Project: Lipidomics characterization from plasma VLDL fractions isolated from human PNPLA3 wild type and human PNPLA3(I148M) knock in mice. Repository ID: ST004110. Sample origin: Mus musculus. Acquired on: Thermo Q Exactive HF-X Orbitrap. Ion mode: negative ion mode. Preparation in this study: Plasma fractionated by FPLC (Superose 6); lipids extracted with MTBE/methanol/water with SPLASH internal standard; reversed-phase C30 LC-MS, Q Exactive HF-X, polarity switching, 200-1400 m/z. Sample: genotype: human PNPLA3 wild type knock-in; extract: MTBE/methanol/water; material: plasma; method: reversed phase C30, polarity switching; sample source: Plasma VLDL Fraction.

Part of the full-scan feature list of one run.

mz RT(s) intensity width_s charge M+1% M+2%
275.1000 4 3.4e5 4 - - -
248.9407 4 3.2e5 7 - - -
356.9012 4 1.6e6 4 - - -
312.9112 4 5.2e5 3 - - -
227.0282 4 4.0e5 4 - - -
225.8972 9 1.2e6 4 - - -
352.8542 9 5.4e5 5 - - -
248.9046 12 3.3e5 3 - - -
249.0500 16 2.6e5 5 - - -
248.9931 19 2.7e5 61 - - -
235.9261 23 9.4e6 4 1 4 -
231.9317 23 2.4e6 4 - - -
215.8683 23 1.8e6 6 - - -
225.8972 23 1.3e6 5 - - -
205.8394 23 1.3e6 5 - - -
217.8654 23 1.2e6 11 - - -
207.9309 23 8.0e5 4 - - -
233.9308 23 6.3e5 4 - - -
257.9395 23 3.9e5 6 - - -
348.8593 23 3.8e5 7 - - -
390.8710 23 2.7e5 10 - - -
231.9316 29 1.7e6 4 - - -
248.9046 29 3.6e5 13 - - -
231.9317 37 7.4e5 4 - - -
248.8976 41 3.7e5 8 - - -
248.9050 48 3.2e5 20 - - -
235.9261 49 1.1e7 4 1 4 -
346.8722 49 5.7e6 4 - - -
231.9317 49 4.3e6 4 - - -
348.8699 49 4.2e6 4 - - -
225.8972 49 1.3e6 5 - - -
356.9011 49 1.2e6 31 1 4 40
207.9309 49 9.6e5 4 - - -
350.8677 49 8.8e5 4 - - -
233.9307 49 7.4e5 4 - - -
257.9394 49 5.1e5 4 - - -
362.8759 49 3.4e5 4 - - -
560.8761 49 3.2e5 31 - - -
209.9264 49 3.1e5 6 - - -
210.8838 49 3.1e5 4 - - -
229.0942 49 2.7e5 4 - - -
312.9111 49 4.2e5 40 - - -
249.0499 57 3.3e5 9 - - -
273.8275 59 1.8e6 4 - - -
275.8243 59 1.7e6 4 - - -
277.8214 59 6.2e5 4 - - -
208.8366 59 2.9e5 4 - - -
205.8394 59 1.5e7 4 - - -
207.8364 59 1.4e7 4 - - -
201.8017 59 1.4e7 4 - - -
257.8192 59 9.0e6 4 - - -
255.8223 59 8.8e6 4 - - -
209.8335 59 4.6e6 4 - - -
259.8160 59 3.7e6 4 - - -
221.8886 59 2.2e6 4 - - -
219.8915 59 2.2e6 4 - - -
200.8051 59 1.3e6 4 - - -
203.7988 59 1.2e6 4 - - -
341.9134 59 9.1e5 5 - - -
203.8440 59 8.6e5 5 - - -
223.8858 59 7.0e5 4 - - -
261.8127 59 6.6e5 4 - - -
256.8222 59 6.0e5 4 - - -
219.8452 59 5.8e5 5 - - -
258.8189 59 5.5e5 4 - - -
249.0439 59 5.1e5 6 - - -
211.8305 59 5.0e5 4 - - -
253.8268 59 4.2e5 4 - - -
343.9102 59 3.2e5 5 - - -
206.8393 59 2.8e5 6 - - -
297.8694 60 1.5e6 4 - - -
299.8664 60 1.4e6 4 - - -
215.8682 60 1.2e6 5 - - -
339.9163 60 1.0e6 5 - - -
221.8515 60 8.6e5 4 - - -
217.8653 60 7.7e5 5 - - -
223.8485 60 7.7e5 4 - - -
248.9853 60 6.2e5 34 - - -
265.8511 60 4.7e5 5 - - -
312.9190 60 4.6e5 5 - - -
301.8631 60 4.5e5 3 - - -
221.8423 60 4.1e5 6 - - -
238.9318 60 3.4e5 5 - - -
267.8477 60 3.3e5 5 - - -
248.9038 66 4.8e5 7 - - -
201.8017 67 4.9e5 5 - - -
203.8440 67 2.7e5 5 - - -
227.0714 69 4.3e5 10 1 16 -
305.1187 72 4.3e5 11 1 28 -
209.0945 77 5.3e5 10 1 8 -
225.0718 78 7.4e5 8 1 10 -
205.8395 78 1.6e7 4 - - -
207.8365 78 1.6e7 4 - - -
235.9261 78 1.2e7 4 1 4 -
346.8722 78 6.0e6 38 1 2 73
209.8335 78 5.2e6 4 - - -
275.8243 78 4.4e6 5 - - -
215.8683 78 3.9e6 4 - - -
231.9316 78 3.7e6 4 - - -
201.8017 78 3.5e6 4 - - -
217.8654 78 2.4e6 4 - - -
225.8971 78 9.0e5 4 - - -
233.9306 78 8.8e5 4 - - -
203.8440 78 8.7e5 5 - - -
350.8674 78 8.1e5 9 - - -
257.9393 78 5.5e5 4 - - -
248.9853 78 5.4e5 9 - - -
362.8759 78 3.7e5 4 - - -
536.9751 79 2.7e5 11 - - -
237.1261 82 5.4e5 9 1 9 -
293.1762 85 7.3e5 10 1 23 -
409.1084 88 2.6e5 7 1 31 -
242.0825 88 6.3e5 9 1 19 -
248.9011 90 5.2e5 82 - - -
248.9931 91 2.8e5 21 - - -
249.0491 92 3.5e5 7 - - -
265.1576 95 3.3e5 11 - - -
249.0413 97 2.6e5 23 - - -
265.1482 99 4.6e5 9 - - -
248.9051 99 2.9e5 4 - - -
231.9316 101 1.9e6 4 - - -
225.8972 101 1.5e6 4 - - -
215.8683 101 1.4e6 4 - - -
205.8393 101 7.1e5 5 - - -
207.8366 101 6.0e5 4 - - -
210.8838 101 3.5e5 4 - - -
233.9307 101 3.0e5 4 - - -
249.0447 102 4.8e5 16 - - -
297.1532 105 4.2e5 13 - - -
248.8997 112 5.1e5 18 - - -
249.0493 112 3.8e5 4 - - -
249.0457 118 5.3e5 12 - - -
311.1690 122 9.1e5 13 1 20 -
248.8976 125 3.6e5 4 - - -
248.9012 128 5.1e5 5 - - -
248.9853 138 6.4e5 67 - - -
325.1846 144 6.6e5 15 1 23 -
249.0448 145 5.3e5 15 - - -
248.9931 147 2.8e5 42 - - -
249.0479 150 5.2e5 13 - - -
564.3314 152 2.8e5 11 1 42 -
248.8985 161 4.7e5 8 - - -
249.0447 163 5.4e5 8 - - -
314.9093 163 2.7e5 187 - - -
358.8992 164 6.9e5 203 - - -
248.9047 164 4.0e5 8 - - -
249.0488 167 4.3e5 4 - - -
248.9007 168 5.9e5 11 - - -
312.9111 170 6.0e5 242 - - -
249.0425 170 4.7e5 7 - - -
248.9931 170 3.1e5 35 - - -
356.9011 181 1.5e6 264 - - -
248.9853 187 6.2e5 49 - - -
540.3315 192 1.8e6 11 1 31 7
248.9044 192 4.1e5 8 - - -
248.9536 198 3.6e5 11 - - -
249.0418 201 4.4e5 11 - - -
560.8762 202 4.5e5 207 - - -
572.3849 202 2.8e5 10 - - -
573.3910 203 4.7e6 10 1 30 6
566.3471 205 2.9e5 13 1 26 -
248.8981 207 4.5e5 10 - - -
485.3387 211 1.3e6 9 1 23 -
248.9853 214 7.4e5 21 - - -
248.9053 215 4.2e5 13 - - -
248.9537 216 3.4e5 12 - - -
249.0449 217 6.3e5 20 - - -
249.0417 226 4.7e5 8 - - -
248.9931 230 3.1e5 39 - - -
248.8963 233 2.7e5 6 - - -
249.0471 240 6.2e5 25 - - -
248.9034 245 6.2e5 20 - - -
248.8984 250 5.2e5 10 - - -
249.0060 258 2.6e5 37 - - -
248.9048 259 4.3e5 7 - - -
248.8978 262 5.1e5 12 - - -
248.9853 268 7.7e5 33 - - -
249.0452 269 6.8e5 21 - - -
248.9022 273 6.6e5 19 - - -
249.0491 276 4.7e5 7 - - -
248.9853 277 6.0e5 13 - - -
249.0418 279 4.9e5 10 - - -
248.9435 280 2.7e5 35 - - -
249.0450 283 6.3e5 6 - - -
248.8982 284 5.4e5 6 - - -
249.0421 289 4.6e5 6 - - -
249.0500 291 3.7e5 8 - - -
352.2863 292 1.6e6 11 1 22 4
249.0459 295 6.8e5 39 - - -
568.3628 298 1.4e6 10 1 28 6
248.9853 302 6.9e5 20 - - -
249.0503 305 3.2e5 9 - - -
249.0019 307 2.6e5 32 - - -
248.9043 308 5.9e5 21 - - -
248.8967 312 3.6e5 12 - - -
249.0423 314 5.7e5 12 - - -
248.9419 317 2.9e5 46 - - -
248.8978 326 4.8e5 8 - - -
248.9010 327 7.1e5 50 - - -
249.0410 327 3.9e5 12 - - -
